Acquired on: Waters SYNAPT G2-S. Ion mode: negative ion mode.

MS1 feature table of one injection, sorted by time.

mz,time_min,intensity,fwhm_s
437.142,5.75,8.7e2,16
349.201,5.75,6.4e2,36
163.076,5.75,6.1e2,37
240.904,5.75,4.4e2,40
207.066,5.81,1.2e3,23
397.147,5.81,3.6e2,64
285.134,5.89,1.2e3,17
391.159,5.89,7.1e2,33
339.140,5.89,3.3e2,23
537.230,5.94,1.4e3,28
255.123,5.94,1.0e3,17
445.171,5.94,1.0e3,23
423.126,5.94,6.5e2,45
259.154,6.02,1.3e3,17
413.141,6.02,1.0e3,25
363.201,6.02,7.5e2,20
162.023,6.08,8.0e2,21
425.141,6.16,1.4e3,15
412.204,6.16,1.2e3,28
211.097,6.16,9.1e2,28
447.125,6.16,8.1e2,28
479.150,6.16,7.1e2,20
187.097,6.16,3.2e2,28
247.073,6.22,1.2e3,25
521.236,6.22,1.1e3,20
317.196,6.22,8.3e2,45
515.209,6.22,4.4e2,24
464.181,6.28,8.6e2,28
161.098,6.28,8.5e2,28
395.187,6.28,6.4e2,33
360.182,6.28,5.3e2,28
209.118,6.36,1.3e3,17
555.241,6.36,1.2e3,29
285.132,6.36,1.2e3,40
427.158,6.36,1.1e3,33
241.144,6.36,1.1e3,40
593.254,6.36,1.1e3,44
397.185,6.36,8.3e2,15
307.116,6.36,5.8e2,57
477.134,6.36,4.7e2,25
361.184,6.36,3.1e2,32
505.205,6.42,1.4e3,32
285.169,6.42,1.2e3,25
531.276,6.42,1.0e3,25
525.229,6.42,9.2e2,36
307.152,6.42,8.8e2,33
471.221,6.42,8.4e2,32
321.130,6.42,6.9e2,40
501.231,6.42,6.5e2,69
325.201,6.50,1.3e3,40
485.205,6.50,9.6e2,33
205.086,6.50,6.8e2,37
477.172,6.50,6.6e2,40
277.106,6.50,5.2e2,50
283.154,6.56,1.3e3,54
297.130,6.56,1.1e3,17
488.191,6.56,9.7e2,24
327.217,6.56,9.1e2,25
103.004,6.56,5.9e2,62
453.152,6.56,5.1e2,29
237.150,6.56,4.4e2,24
533.292,6.64,1.4e3,20
481.167,6.64,1.3e3,52
313.165,6.64,1.2e3,37
551.246,6.64,1.1e3,42
401.179,6.64,1.1e3,32
488.256,6.64,6.2e2,20
287.186,6.64,6.2e2,37
517.264,6.64,5.6e2,24
371.243,6.64,5.3e2,62
279.160,6.64,5.3e2,25
545.260,6.64,4.8e2,44
275.090,6.70,1.4e3,20
433.110,6.70,1.3e3,29
405.210,6.70,1.3e3,37
409.185,6.70,1.0e3,24
391.231,6.70,9.7e2,24
531.218,6.70,8.0e2,37
331.190,6.70,6.2e2,24
385.222,6.70,5.3e2,69
157.013,6.70,5.2e2,45
427.231,6.70,4.2e2,44
389.216,6.70,4.1e2,29
414.219,6.75,9.0e2,25
557.294,6.75,7.9e2,33
351.162,6.75,4.9e2,49
435.163,6.75,4.4e2,25
497.199,6.83,1.1e3,52
515.284,6.83,9.2e2,45
525.193,6.83,7.5e2,24
501.269,6.83,3.9e2,57
403.231,6.83,3.5e2,42
519.312,6.83,3.4e2,40
281.620,6.89,1.1e3,37
333.156,6.89,1.1e3,22
353.198,6.89,1.1e3,37
309.171,6.89,5.8e2,52
301.202,6.89,5.4e2,25
351.217,6.89,5.1e2,40
343.211,6.89,4.5e2,69
349.162,6.89,3.3e2,40
497.273,6.97,1.2e3,29
495.257,6.97,8.2e2,37
584.229,6.97,7.9e2,22
429.250,6.97,3.6e2,28
509.201,7.03,9.3e2,32
341.196,7.03,8.8e2,32
499.253,7.03,8.0e2,45
367.174,7.03,7.7e2,28
457.245,7.03,5.2e2,48
441.247,7.03,4.6e2,40
355.210,7.03,4.0e2,32
263.127,7.11,1.4e3,15
455.226,7.11,1.3e3,40
443.227,7.11,1.3e3,33
225.067,7.11,6.7e2,37
433.244,7.11,5.1e2,25
194.039,7.11,4.1e2,29
499.289,7.17,1.4e3,37
444.273,7.17,1.2e3,15
535.219,7.17,1.2e3,28
239.077,7.17,1.1e3,20
497.237,7.17,4.4e2,28
343.177,7.17,4.3e2,15
239.164,7.17,4.3e2,70
237.150,7.17,3.4e2,33
455.265,7.17,2.9e2,28
253.144,7.23,1.1e3,28
489.212,7.23,8.2e2,33
238.578,7.23,8.0e2,40
325.164,7.23,7.8e2,57
423.224,7.23,4.7e2,33
431.265,7.23,4.4e2,24
225.061,7.31,7.5e2,28
333.190,7.31,7.3e2,37
265.144,7.31,6.8e2,28
239.085,7.31,6.3e2,41
243.160,7.31,6.2e2,17
359.207,7.31,5.7e2,24
479.263,7.31,5.6e2,24
609.360,7.31,4.7e2,25
444.229,7.31,4.5e2,40
317.098,7.31,4.4e2,25
481.278,7.31,3.3e2,32
347.208,7.31,3.3e2,36
393.226,7.31,2.0e2,40
337.162,7.37,1.1e3,17
433.278,7.37,8.3e2,12
471.110,7.37,3.5e2,32
337.201,7.37,3.1e2,36
393.189,7.37,3.1e2,25
469.279,7.37,3.0e2,45
311.184,7.45,9.8e2,16
467.223,7.45,9.2e2,37
307.155,7.45,5.7e2,37
200.881,7.45,2.1e2,49
495.222,7.50,1.2e3,12
183.139,7.50,8.8e2,53
463.194,7.50,5.9e2,57
361.221,7.58,8.8e2,16
239.083,7.58,5.9e2,44
535.254,7.58,4.8e2,28
146.962,7.58,4.2e2,53
225.057,7.58,4.1e2,23
269.177,7.58,3.3e2,25
373.187,7.64,7.2e2,16
381.227,7.64,6.8e2,28
425.254,7.64,3.3e2,31
281.174,7.64,2.2e2,25
295.190,7.64,1.6e2,20
341.196,7.70,1.0e3,15
473.272,7.70,5.2e2,20
279.614,7.70,4.9e2,36
468.897,7.70,2.2e2,56
288.618,7.78,1.2e3,40
361.163,7.78,4.7e2,28
146.923,7.78,4.5e2,25
465.100,7.78,3.5e2,36
223.170,7.78,2.9e2,20
183.012,7.83,4.4e2,28
323.188,7.83,4.1e2,16
240.910,7.83,3.3e2,119
465.210,7.91,8.5e2,20
176.895,7.91,2.1e2,59
128.928,7.91,1.9e2,64
196.024,7.91,1.6e2,36
287.222,7.97,6.7e2,16
166.910,7.97,2.4e2,79
246.577,7.97,2.0e2,36
196.903,7.97,1.5e2,28
437.218,7.97,1.4e2,44
453.231,8.05,4.0e2,20
341.230,8.05,1.8e2,33
354.829,8.05,1.7e2,40
485.276,8.11,9.1e2,16
297.150,8.11,3.5e2,41
260.917,8.11,3.2e2,36
184.916,8.11,2.9e2,59
136.893,8.11,2.4e2,49
461.160,8.11,2.2e2,31
337.181,8.11,1.8e2,64
176.859,8.11,1.6e2,33
682.805,8.11,1.5e2,24
194.924,8.16,3.1e2,120
238.836,8.16,2.7e2,23
398.865,8.24,2.7e2,24
148.919,8.24,2.1e2,84
766.767,8.24,1.7e2,20
532.861,8.24,1.3e2,56
529.304,8.30,7.1e2,13
196.907,8.30,3.4e2,28
395.245,8.30,3.1e2,36
231.931,8.30,3.1e2,36
330.948,8.30,1.8e2,33
146.939,8.38,6.0e2,120
295.136,8.38,5.5e2,40
102.949,8.38,4.2e2,120
238.579,8.38,3.6e2,21
330.898,8.38,2.7e2,64
148.899,8.38,1.6e2,44
473.282,8.44,6.7e2,36
271.227,8.44,6.7e2,28
150.915,8.51,6.0e2,84
174.864,8.51,4.4e2,52
379.216,8.51,2.0e2,31
168.989,8.51,1.7e2,33
192.929,8.57,5.5e2,72
260.915,8.57,3.1e2,127
534.839,8.57,1.2e2,20
562.805,8.57,1.0e2,28
187.942,8.63,2.8e2,72
367.212,8.63,2.7e2,15
349.204,8.63,2.6e2,33
157.010,8.63,2.0e2,36
157.931,8.63,1.6e2,64
269.210,8.71,4.0e2,28
312.172,8.71,2.8e2,93
112.051,8.71,2.4e2,59
266.850,8.71,1.9e2,36
371.243,8.77,1.4e3,12
315.252,8.77,1.3e3,21
285.116,8.77,1.1e2,33
309.173,8.84,5.5e2,96
328.903,8.90,5.6e2,95
283.135,8.90,4.6e2,20
196.026,8.90,2.3e2,31
397.226,8.90,1.3e2,24
263.102,8.98,2.9e2,67
295.227,9.04,5.1e2,41
181.070,9.04,2.0e2,23
367.245,9.10,6.0e2,20
266.151,9.10,4.2e2,64
306.825,9.10,2.9e2,44
309.149,9.23,1.4e3,21
408.189,9.23,4.5e2,40
190.928,9.37,8.5e2,129
179.055,9.37,2.9e2,116
433.185,9.37,2.4e2,20
107.050,9.37,2.0e2,21
407.185,9.45,1.3e3,40
396.890,9.45,5.2e2,124
294.830,9.45,4.4e2,37
353.199,9.45,4.3e2,60
834.752,9.45,4.0e2,57
365.234,9.45,3.7e2,57
578.867,9.45,3.2e2,125
316.874,9.45,1.8e2,36
222.840,9.51,1.1e3,61
114.934,9.51,1.0e3,65
256.846,9.51,8.6e2,37
118.927,9.51,8.4e2,28
394.889,9.51,8.4e2,53
199.850,9.51,6.4e2,33
258.915,9.51,6.3e2,68
184.916,9.51,5.3e2,40
177.903,9.51,5.2e2,37
614.819,9.51,4.4e2,52
176.895,9.51,4.3e2,48
217.853,9.51,3.7e2,48
462.875,9.51,3.5e2,70
191.020,9.51,3.3e2,60
682.808,9.51,3.1e2,65
378.275,9.51,2.8e2,48
338.758,9.51,2.6e2,44
784.738,9.51,2.5e2,32
160.935,9.51,2.0e2,24
479.116,9.51,1.9e2,20
327.253,9.57,1.3e3,12
216.853,9.57,1.2e3,37
187.007,9.57,1.2e3,88
432.192,9.57,5.9e2,45
264.855,9.57,3.7e2,53
794.707,9.57,3.2e2,57
780.730,9.57,2.7e2,48
410.859,9.65,8.6e2,60
271.227,9.65,7.8e2,20
782.741,9.65,7.1e2,40
326.902,9.65,7.0e2,65
374.815,9.65,6.3e2,44
798.714,9.65,5.6e2,65
646.768,9.65,5.5e2,77
698.780,9.65,5.2e2,68
510.790,9.65,4.7e2,28
714.754,9.65,4.6e2,57
307.158,9.65,4.3e2,32
100.925,9.65,3.8e2,109
275.885,9.65,3.7e2,68
195.906,9.65,3.4e2,133
840.767,9.65,3.4e2,20
443.299,9.65,3.1e2,20
402.905,9.65,2.8e2,40
594.752,9.65,2.8e2,28
250.841,9.65,2.7e2,53
300.812,9.65,2.7e2,60
354.829,9.65,1.6e2,50
206.898,9.70,1.4e3,48
426.832,9.70,9.1e2,65
484.861,9.70,7.8e2,28
766.768,9.70,5.3e2,65
546.832,9.70,4.7e2,57
830.743,9.70,4.2e2,20
788.689,9.70,3.3e2,44
768.765,9.70,2.7e2,57
605.873,9.70,2.4e2,28
416.805,9.70,2.3e2,21
165.042,9.70,2.2e2,48
750.790,9.70,2.1e2,44
322.798,9.70,2.0e2,78
742.844,9.70,1.9e2,32
664.821,9.70,1.8e2,37
543.161,9.70,1.6e2,24
562.807,9.78,6.3e2,40
272.882,9.78,4.2e2,65
284.841,9.78,4.1e2,65
764.757,9.78,3.3e2,32
239.836,9.78,3.3e2,57
223.841,9.78,3.1e2,65
343.872,9.78,2.6e2,45
430.806,9.78,2.5e2,57
254.809,9.78,2.5e2,28
102.957,9.84,1.2e3,169
306.823,9.84,1.1e3,53
377.271,9.84,1.0e3,60
494.820,9.84,7.4e2,80
730.728,9.84,5.4e2,48
848.712,9.84,3.9e2,15
309.152,9.84,3.0e2,73
724.868,9.84,2.8e2,57
376.903,9.84,2.8e2,56
491.358,9.84,2.6e2,45
792.858,9.84,2.5e2,53
444.890,9.84,2.5e2,81
842.689,9.84,2.5e2,28
806.724,9.84,1.7e2,45
374.905,9.92,8.3e2,113
290.859,9.92,6.3e2,64
102.933,9.92,4.4e2,41
584.806,9.92,3.6e2,20
704.812,9.92,3.6e2,48
474.844,9.92,3.0e2,41
720.762,9.92,2.9e2,40
202.857,9.92,2.8e2,61
303.201,9.92,2.7e2,32
275.024,9.92,2.4e2,53
128.035,9.92,1.8e2,20
358.845,9.98,8.0e2,81
510.793,9.98,6.7e2,28
312.836,9.98,5.8e2,60
578.779,9.98,4.8e2,85
630.794,9.98,4.6e2,90
528.853,9.98,3.1e2,28
213.037,9.98,2.6e2,52
846.727,9.98,2.3e2,35
816.685,9.98,2.0e2,24
138.911,9.98,2.0e2,53
478.845,10.04,5.0e2,68
662.741,10.04,4.1e2,60
746.704,10.04,3.4e2,57
184.863,10.04,2.1e2,16
129.929,10.04,2.1e2,60
128.928,10.12,9.9e2,153
348.884,10.12,6.8e2,98
244.975,10.12,6.5e2,16
236.960,10.12,3.6e2,68
132.901,10.12,1.6e2,53
271.064,10.18,4.5e2,65
265.904,10.18,4.5e2,105
510.785,10.18,4.1e2,32
804.746,10.25,3.5e2,60
594.750,10.25,3.3e2,48
678.716,10.25,2.8e2,35
225.956,10.25,2.4e2,28
834.759,10.25,2.3e2,41
324.889,10.25,2.1e2,32
448.821,10.25,2.0e2,23
369.174,10.31,1.4e3,32
201.858,10.31,5.4e2,70
432.850,10.31,4.6e2,32
668.742,10.31,1.7e2,33
181.990,10.31,1.6e2,40
